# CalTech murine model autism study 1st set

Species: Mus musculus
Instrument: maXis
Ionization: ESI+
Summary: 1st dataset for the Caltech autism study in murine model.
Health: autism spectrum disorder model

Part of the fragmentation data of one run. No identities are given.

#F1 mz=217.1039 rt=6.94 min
MAJOR, >10%: 217.1077,155.9710,153.0241,185.0850,147.1178,177.9376,119.0853,159.0231,84.9611,144.0776,160.0967,176.9536,194.0833,176.9907
MINOR, <10%: 200.0216,143.9607,198.9223,140.0069,133.9287,151.9373

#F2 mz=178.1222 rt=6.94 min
MAJOR, >10%: 178.1258,159.0097,119.0509,148.0055,149.0276,116.0231
MINOR, <10%: 80.9503,133.9752,116.9946,137.0953,131.0056,152.9495

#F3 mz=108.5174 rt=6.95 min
MAJOR, >10%: 98.5110,97.5130,87.0055,98.0173,87.5174
MINOR, <10%: 98.9653

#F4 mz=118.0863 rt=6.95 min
MAJOR, >10%: 118.0851,101.0585

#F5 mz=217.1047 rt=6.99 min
MAJOR, >10%: 217.1070,193.0251,174.9576,181.0337,131.9323,177.0134,204.1252,192.9871,165.9953,175.1340,91.0517
MINOR, <10%: 198.0187,137.1376,149.9765,199.1118,109.0661,200.1319,173.9568,195.9918,194.1565,165.0090,140.0013,188.0453,143.0015,84.9595

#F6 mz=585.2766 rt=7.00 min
MAJOR, >10%: 585.2798,184.0728,566.3295,482.0379,550.2583
MINOR, <10%: 549.2921,274.0387,489.3478,350.2170,524.6005,567.1999,568.2701,198.1331,326.9653,549.2507,567.2740,104.1069,334.9530,487.3330,543.0591,474.9579,245.0597,331.8383,269.1674,485.3015,491.3041,567.3196,457.1646

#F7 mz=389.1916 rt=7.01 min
MAJOR, >10%: 313.0172,383.0196,310.3866,202.9338,256.9971,331.0455,339.0717,307.0049,354.2750,355.2605,335.2092,366.1222,232.9807,268.0560,136.0854,289.0266,327.8739,149.1309,197.0086,199.1505,332.1915,330.1709,353.0484,149.0623,271.3205,347.9609,184.0680,256.1077

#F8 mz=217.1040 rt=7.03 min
MAJOR, >10%: 217.1075,174.9929,133.9289,155.9720,134.0478,140.0023,171.9832,140.9939,193.1054
MINOR, <10%: 95.0843,139.0082,151.9371,173.9810,191.0393,198.1007,195.0214,193.0135

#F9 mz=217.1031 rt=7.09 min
MAJOR, >10%: 217.1063,104.0713,212.9986,148.9822
MINOR, <10%: 194.1070,157.9296,134.9553,140.0009,196.0871,132.9558,174.9941,133.9302,160.9929,174.9581,196.9982,153.0207,156.0823,184.0686,192.9705,115.0355,169.9854,166.1407

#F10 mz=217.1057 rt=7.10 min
MAJOR, >10%: 217.1044,133.9266,163.0556,194.0867,192.9835,117.9850,134.9633,97.1003
MINOR, <10%: 119.0844,159.0663,175.9603,156.9749,173.9211,177.0025,180.9995,152.8980,146.9949

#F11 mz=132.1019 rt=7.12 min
MAJOR, >10%: 86.0962,132.1036
MINOR, <10%: 88.0040

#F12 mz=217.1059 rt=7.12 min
MAJOR, >10%: 217.1075,158.0145,155.9798,173.0186,128.9835,195.1120,210.9866,192.9734,176.0294,207.0749,97.0661,142.0802
MINOR, <10%: 153.0056,112.9609,194.9785,92.9031,180.0346,138.0282,173.9599,193.0007,151.9773,174.9921,121.0668,151.9325
